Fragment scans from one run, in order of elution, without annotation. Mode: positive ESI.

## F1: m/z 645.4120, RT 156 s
above 10% of base peak | 128.954	234.918	316.921
below 10% | 133.086	398.839	398.928	645.421

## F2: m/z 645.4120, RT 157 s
above 10% of base peak | 480.872	509.986	514.460	552.492	562.965	564.322	570.235	621.225	627.605	628.586

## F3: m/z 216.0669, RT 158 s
above 10% of base peak | 85.100	111.085	127.976	141.081	153.973	157.154	158.024	175.014	184.115	198.217

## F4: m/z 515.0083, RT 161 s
above 10% of base peak | 104.992	186.996	268.999

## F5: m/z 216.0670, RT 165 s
above 10% of base peak | 85.098	111.120	128.043	153.899	157.037	172.129	198.239	199.042
below 10% | 127.133	134.068

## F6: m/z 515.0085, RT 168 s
above 10% of base peak | 104.992	186.996	268.999

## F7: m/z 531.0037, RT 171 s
above 10% of base peak | 144.985	186.996	226.988	268.999
below 10% | 104.992	128.954	241.004

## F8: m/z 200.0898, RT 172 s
above 10% of base peak | 143.133	182.165
below 10% | 57.899	157.076	165.185	176.982

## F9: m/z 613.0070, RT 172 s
above 10% of base peak | 128.954	133.087	172.906	226.988	292.221	295.219	354.363	538.358	552.808

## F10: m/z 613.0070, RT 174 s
above 10% of base peak | 356.195	396.007	531.112	555.107	559.213	560.575	563.437	578.070	595.167	604.173

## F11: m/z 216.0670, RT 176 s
above 10% of base peak | 83.096	85.030	111.045	123.901	128.097	156.157	174.963	198.210	199.121
below 10% | 141.135

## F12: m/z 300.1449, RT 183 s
above 10% of base peak | 144.046	194.139	203.219	212.023	240.285	242.175	264.268	272.308	282.252	283.169

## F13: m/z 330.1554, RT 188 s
above 10% of base peak | 186.059	330.156
below 10% | 145.105	258.098

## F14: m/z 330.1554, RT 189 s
above 10% of base peak | 186.061	204.986	256.180	268.210	270.277	271.250	288.821	311.289	312.195	313.199

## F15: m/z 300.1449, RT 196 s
above 10% of base peak | 242.095	254.234	258.937	264.221	282.222	283.230
below 10% | 226.249	240.107	258.046	273.308

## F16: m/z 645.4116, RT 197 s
above 10% of base peak | 408.652	500.137	546.382	571.303	585.039	586.973	609.295	617.807	627.516	628.616

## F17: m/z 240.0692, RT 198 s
above 10% of base peak | 152.017

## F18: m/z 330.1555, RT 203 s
above 10% of base peak | 102.051	186.079	312.316
below 10% | 123.077	171.096	187.173	270.183	298.222	311.365	313.247

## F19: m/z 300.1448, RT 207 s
above 10% of base peak | 282.335	283.119
below 10% | 193.948	240.165	240.952	258.155	268.307	272.295	273.122	276.943

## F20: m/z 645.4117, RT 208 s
above 10% of base peak | 397.179	459.394	557.482	567.933	585.326	587.281	610.068	626.802	627.901	628.678

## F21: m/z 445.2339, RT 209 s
above 10% of base peak | 113.059	217.186	385.193	387.300	401.250	427.197	428.362	429.131	436.880
below 10% | 315.178

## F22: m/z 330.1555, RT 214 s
above 10% of base peak | 186.058	330.156
below 10% | 145.105	230.140	258.098

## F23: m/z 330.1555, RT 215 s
above 10% of base peak | 252.144	270.116	312.146	313.136
below 10% | 186.051	253.950	258.224	269.332	287.997	300.272

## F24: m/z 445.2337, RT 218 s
above 10% of base peak | 155.023	173.032	217.049	255.160	317.254	345.276	401.328	427.415	429.123	436.698

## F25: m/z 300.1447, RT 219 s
above 10% of base peak | 241.070	259.047	282.238	283.233
below 10% | 240.032	255.094	256.261	264.168	267.998	272.172

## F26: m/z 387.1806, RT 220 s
above 10% of base peak | 105.032	126.990	263.080	265.094	281.104
below 10% | 96.979	118.982	144.982	233.048	245.051

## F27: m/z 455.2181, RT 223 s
above 10% of base peak | 339.990	373.089	387.263	395.256	397.088	423.306	437.438
below 10% | 413.262	419.425	436.760

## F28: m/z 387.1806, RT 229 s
above 10% of base peak | 105.012	126.959	263.058	281.112	369.131
below 10% | 109.031	119.044	144.990	265.130	327.097

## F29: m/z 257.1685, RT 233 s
above 10% of base peak | 141.083	170.173	175.225	197.196	199.183	213.260	221.097	238.288	239.202	240.253

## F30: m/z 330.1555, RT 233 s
above 10% of base peak | 186.059	330.156
below 10% | 145.105	258.098

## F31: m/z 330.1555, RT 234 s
above 10% of base peak | 145.168	186.121	187.167	253.164	254.121	268.284	269.862	272.942	294.251	313.295

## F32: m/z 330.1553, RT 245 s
above 10% of base peak | 186.058	330.156
below 10% | 145.105	258.098

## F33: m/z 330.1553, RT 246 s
above 10% of base peak | 103.021	116.098	168.172	186.110	228.207	268.297	273.338	289.082	312.254	313.378

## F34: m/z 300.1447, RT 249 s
above 10% of base peak | 106.075	254.246	282.252	283.231
below 10% | 241.089	255.234	264.254	273.094

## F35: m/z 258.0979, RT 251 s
above 10% of base peak | 106.083	214.067	240.180	241.152
below 10% | 130.920	184.052	186.135	198.138	200.786	230.214

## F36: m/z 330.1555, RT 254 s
above 10% of base peak | 186.059	330.157
below 10% | 145.105	258.098

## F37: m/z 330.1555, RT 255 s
above 10% of base peak | 186.104	217.126	241.070	270.083	284.231	295.324	298.107	311.340	312.300	313.219

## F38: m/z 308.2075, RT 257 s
above 10% of base peak | 129.006	171.078	176.101	218.124
below 10% | 102.058	144.150	290.247

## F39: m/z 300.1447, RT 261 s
above 10% of base peak | 240.303	255.320	264.210	282.276	283.198
below 10% | 213.169	242.034	270.923	273.286	281.334

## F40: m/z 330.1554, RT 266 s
above 10% of base peak | 186.058	330.156
below 10% | 145.105	258.098

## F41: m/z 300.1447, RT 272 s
above 10% of base peak | 193.199	282.280	283.299
below 10% | 110.999	212.265	242.087	243.103	255.320	265.328	277.044

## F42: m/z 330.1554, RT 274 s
above 10% of base peak | 186.059	330.156
below 10% | 145.105	258.098

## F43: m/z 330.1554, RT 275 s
above 10% of base peak | 186.108	201.072	216.057	253.074	269.961	289.245	293.344	311.665	312.303	313.217

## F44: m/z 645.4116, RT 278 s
above 10% of base peak | 340.828	583.891	585.058	587.227	601.019	602.366	610.277	627.535	628.626
below 10% | 619.172

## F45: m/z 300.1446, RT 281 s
above 10% of base peak | 250.107	254.238	256.217	273.301	282.307	283.270
below 10% | 142.024	159.189	213.000	229.204

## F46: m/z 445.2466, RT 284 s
above 10% of base peak | 145.104	300.145	341.020	445.244
below 10% | 149.044	240.911	301.148	359.034	375.327	441.526

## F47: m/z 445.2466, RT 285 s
above 10% of base peak | 385.140	387.219	427.351	428.142	429.119	429.845	436.880
below 10% | 363.147	386.204	426.460

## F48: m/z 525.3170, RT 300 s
above 10% of base peak | 457.345	463.561	469.166	516.542
below 10% | 438.479	458.402	467.231	489.315	507.324	508.404

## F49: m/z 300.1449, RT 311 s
above 10% of base peak | 254.305	282.276	283.219
below 10% | 89.037	142.100	184.108	185.188	256.092	258.016	259.101

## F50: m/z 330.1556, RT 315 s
above 10% of base peak | 145.118	186.030	210.186	211.146	258.150	270.280	294.210	311.327	312.348	313.326

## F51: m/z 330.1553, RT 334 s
above 10% of base peak | 145.041	186.100	256.263	269.076	270.182	272.260	302.196	311.333	312.345	313.281

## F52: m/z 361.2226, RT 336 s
above 10% of base peak | 129.018	185.081	249.025
below 10% | 111.034	139.002	193.953	231.013	238.800	349.790	351.068

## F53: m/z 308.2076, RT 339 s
above 10% of base peak | 102.016	129.026	171.137	176.079	218.167
below 10% | 176.980	290.244

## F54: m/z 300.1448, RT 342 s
above 10% of base peak | 156.192	172.080	182.192	183.161	226.154	238.075	240.082	242.156	264.141	283.295

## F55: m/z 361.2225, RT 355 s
above 10% of base peak | 129.018	132.138	185.081	249.025
below 10% | 139.002	207.781	214.914	215.996	220.971	305.088

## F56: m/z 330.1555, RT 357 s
above 10% of base peak | 186.060	268.288	270.260	270.887	272.254	295.219	312.390	313.310
below 10% | 73.108	311.379

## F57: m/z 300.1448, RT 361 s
above 10% of base peak | 213.173	264.291	282.251
below 10% | 172.185	200.178	212.259	239.278	242.092	254.309	268.299

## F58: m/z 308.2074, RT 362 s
above 10% of base peak | 129.010	171.064	176.092	218.114
below 10% | 102.081	144.097	290.053

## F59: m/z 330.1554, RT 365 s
above 10% of base peak | 145.172	251.307	254.073	256.724	270.323	287.318	288.969	312.362
below 10% | 171.077	259.247

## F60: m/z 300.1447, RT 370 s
above 10% of base peak | 212.253	282.150	283.221
below 10% | 153.084	226.164	239.157	242.112	244.179	273.284	284.337

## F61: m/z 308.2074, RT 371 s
above 10% of base peak | 129.073	143.089	171.120	176.111	308.207
below 10% | 102.073	115.094	133.105	218.158

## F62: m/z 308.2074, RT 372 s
above 10% of base peak | 102.061	129.023	171.102	176.087	218.125
below 10% | 144.124	290.337

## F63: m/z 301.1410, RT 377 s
above 10% of base peak | 301.143
below 10% | 245.081

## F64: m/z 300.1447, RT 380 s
above 10% of base peak | 254.297	272.185	282.242	283.227
below 10% | 170.057	213.180	258.251	264.135	265.231	268.264

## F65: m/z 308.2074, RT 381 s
above 10% of base peak | 129.019	171.060	176.029	218.072
below 10% | 102.040	290.222

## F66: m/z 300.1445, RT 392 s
above 10% of base peak | 169.192	282.270	283.235
below 10% | 216.201	223.245	226.225	239.159	262.087	272.313	273.336

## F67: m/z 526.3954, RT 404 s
above 10% of base peak | 227.162	385.304	509.416
below 10% | 508.492

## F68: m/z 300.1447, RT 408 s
above 10% of base peak | 109.966	172.195	237.272	254.319	282.324	283.265	284.014
below 10% | 80.877	242.192	244.299

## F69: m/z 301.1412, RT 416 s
above 10% of base peak | 301.143
below 10% | 245.079

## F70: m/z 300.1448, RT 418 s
above 10% of base peak | 128.079	200.139	212.246	225.239	226.221	241.072	254.268	259.021	263.839	283.223

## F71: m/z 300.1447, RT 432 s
above 10% of base peak | 300.145
below 10% | 282.135

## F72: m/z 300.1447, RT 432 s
above 10% of base peak | 199.130	244.903	247.298	255.261	264.000	268.267	282.316
below 10% | 74.056	183.194	212.127

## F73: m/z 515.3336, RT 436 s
above 10% of base peak | 135.081	277.163	295.173

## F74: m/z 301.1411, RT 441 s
above 10% of base peak | 301.143
below 10% | 245.080

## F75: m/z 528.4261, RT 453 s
above 10% of base peak | 201.113	283.264	528.425
below 10% | 387.291

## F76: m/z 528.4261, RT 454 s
above 10% of base peak | 201.101	283.256	284.249	387.345	510.353
below 10% | 202.070	441.341	470.385	511.402

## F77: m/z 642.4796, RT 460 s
above 10% of base peak | 255.209	624.930	625.549
below 10% | 626.189

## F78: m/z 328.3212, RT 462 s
above 10% of base peak | 254.296	310.329	311.306	328.318
below 10% | 198.153	250.897	282.293	283.300	292.178	304.309

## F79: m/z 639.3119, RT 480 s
above 10% of base peak | 526.185	527.188	582.248	583.250	639.315
below 10% | 337.025	393.088	394.091	395.093	525.180

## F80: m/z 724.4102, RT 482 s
above 10% of base peak | 517.319	544.456	595.216	637.495	638.435	648.696	663.568	666.552	706.677	707.595

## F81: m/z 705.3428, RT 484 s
above 10% of base peak | 514.430	587.453	645.584	646.569	655.085	669.068	673.611	686.698	687.561	688.632

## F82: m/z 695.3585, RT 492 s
above 10% of base peak | 307.366	452.018	528.689	634.290	659.263	668.308	677.885	678.656	685.320	686.901

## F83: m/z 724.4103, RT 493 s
above 10% of base peak | 533.434	606.539	626.512	637.487	666.835	688.249	706.418	707.592
below 10% | 666.151	689.411

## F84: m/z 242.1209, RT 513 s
above 10% of base peak | 163.191	182.105	183.077	206.211	225.166
below 10% | 169.153	196.190	207.181	214.251

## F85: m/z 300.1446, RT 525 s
above 10% of base peak | 242.109	282.319	283.318
below 10% | 240.273	253.291	254.231

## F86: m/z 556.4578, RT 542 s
above 10% of base peak | 201.113	311.295	556.453

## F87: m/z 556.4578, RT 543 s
above 10% of base peak | 201.049	311.315	539.470

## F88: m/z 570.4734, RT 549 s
above 10% of base peak | 215.128	311.295	570.474

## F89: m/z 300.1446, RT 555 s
above 10% of base peak | 282.291	283.245
below 10% | 97.003	188.165	212.781	242.152	243.173	257.177	273.234

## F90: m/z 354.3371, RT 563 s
above 10% of base peak | 103.134	295.321	336.395	337.359
below 10% | 267.229	280.227	294.332	309.279	313.254	319.393

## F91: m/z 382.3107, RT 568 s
above 10% of base peak | 300.257	301.303	323.372	327.320	364.400	365.360
below 10% | 281.327	312.369	325.323	363.363

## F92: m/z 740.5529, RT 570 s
above 10% of base peak | 171.122	227.206	723.623
below 10% | 309.274	359.349

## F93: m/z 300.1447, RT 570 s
above 10% of base peak | 81.096	94.956	106.098	256.310	265.227	270.210	282.321	283.289
below 10% | 226.219	258.253

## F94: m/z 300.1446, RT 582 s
above 10% of base peak | 106.071	169.120	240.118	272.296	273.293	281.229	282.245	283.230
below 10% | 155.962	199.034

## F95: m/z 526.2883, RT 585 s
above 10% of base peak | 167.980	465.236	526.289

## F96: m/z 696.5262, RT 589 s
above 10% of base peak | 171.053	227.154	660.270	679.507
below 10% | 309.283	635.203	637.393	638.390

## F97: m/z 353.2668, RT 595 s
above 10% of base peak | 353.267
below 10% | 171.121	172.123	173.117	174.120

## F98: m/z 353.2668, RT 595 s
above 10% of base peak | 171.126	172.168	173.062	219.246	220.246	317.332	335.160	336.303
below 10% | 117.041	221.188

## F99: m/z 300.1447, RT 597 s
above 10% of base peak | 139.149	240.042	282.341	283.295
below 10% | 96.098	186.785	243.873	259.182	260.076	264.214

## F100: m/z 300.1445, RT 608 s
above 10% of base peak | 226.201	273.309	282.250	283.262
below 10% | 106.042	156.175	222.256	238.283	240.148	255.305

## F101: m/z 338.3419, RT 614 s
above 10% of base peak | 88.016	120.990	220.140	222.053	222.980	225.090	278.101	297.008	304.111	329.869

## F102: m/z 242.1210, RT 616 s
above 10% of base peak | 142.089	160.112	179.192	182.071	184.167	198.218	201.072	207.189	224.195	225.149

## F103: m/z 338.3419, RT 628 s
above 10% of base peak | 101.957	149.052	280.092	303.322	320.391
below 10% | 123.125	170.220	198.184	240.298	254.270

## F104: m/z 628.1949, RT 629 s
above 10% of base peak | 184.076	210.812	271.191	272.194	311.295	312.299	510.295	516.762	582.392	610.416

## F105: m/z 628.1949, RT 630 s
above 10% of base peak | 271.198	272.268	311.379	312.306	341.187	510.449	571.285	609.669	610.553	611.575

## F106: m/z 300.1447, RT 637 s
above 10% of base peak | 282.226	283.233
below 10% | 240.160	263.954	270.187	285.342

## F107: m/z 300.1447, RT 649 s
above 10% of base peak | 106.021	240.127	256.856	273.325	282.249
below 10% | 166.080	185.097	198.173	210.179	259.177

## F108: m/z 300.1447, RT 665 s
above 10% of base peak | 226.244	282.274	283.252
below 10% | 80.879	212.251	213.258	253.135	256.260	258.762	286.229

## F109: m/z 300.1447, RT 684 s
above 10% of base peak | 158.208	172.204	187.061	198.173	212.259	213.182	240.199	240.949	243.165	255.254

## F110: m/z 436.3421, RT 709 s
above 10% of base peak | 98.984	104.070	149.023	167.034	324.230	436.348
below 10% | 285.888	300.142	375.844	420.383

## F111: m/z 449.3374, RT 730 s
above 10% of base peak | 141.049	190.889	209.144	290.115	291.134	293.312	413.768	431.476	432.320	438.422

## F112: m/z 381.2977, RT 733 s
above 10% of base peak | 381.298
below 10% | 123.858	181.029

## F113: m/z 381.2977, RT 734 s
above 10% of base peak | 321.357	323.278	345.374	363.383	364.415
below 10% | 101.029	129.134	293.284	299.156	312.359

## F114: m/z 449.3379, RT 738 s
above 10% of base peak | 331.010	362.426	365.354	395.376	408.304	413.287	421.835	431.367
below 10% | 142.170	151.052

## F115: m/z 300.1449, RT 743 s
above 10% of base peak | 240.210	280.191	282.335	283.303
below 10% | 100.084	238.272	258.290	259.034	268.068	273.320

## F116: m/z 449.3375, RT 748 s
above 10% of base peak | 141.111	285.136	290.088	333.212	339.080	405.830	413.255	414.426	431.502	432.438

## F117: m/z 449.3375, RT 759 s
above 10% of base peak | 141.100	290.198	291.216	307.374	389.948	391.007	431.359	432.342	438.016	438.826

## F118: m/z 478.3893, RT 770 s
above 10% of base peak | 124.999	128.018	163.066	177.098	184.073	260.775	287.715	325.747	383.201	414.875

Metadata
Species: Homo sapiens
MS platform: LTQ Orbitrap Velos
Study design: Lipidomics of human cell lines to see how Zika virus infection changes host lipids, especially sphingolipids. Huh7 cells were mock or Zika infected for 24 and 48 h, HEK293T cells expressed ZIKV NS4B versus empty vector, and Huh7 cells were treated with sphingolipid synthesis inhibitors versus vehicle.
Sample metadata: strain: Huh7 cell line; material: cultured cells (lipid extract); time: 72 h; method: positive ion mode lipidomics, LC-MS/MS; treatment: vehicle (DMSO)
Project: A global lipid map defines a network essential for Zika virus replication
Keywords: lipidomics, Zika virus
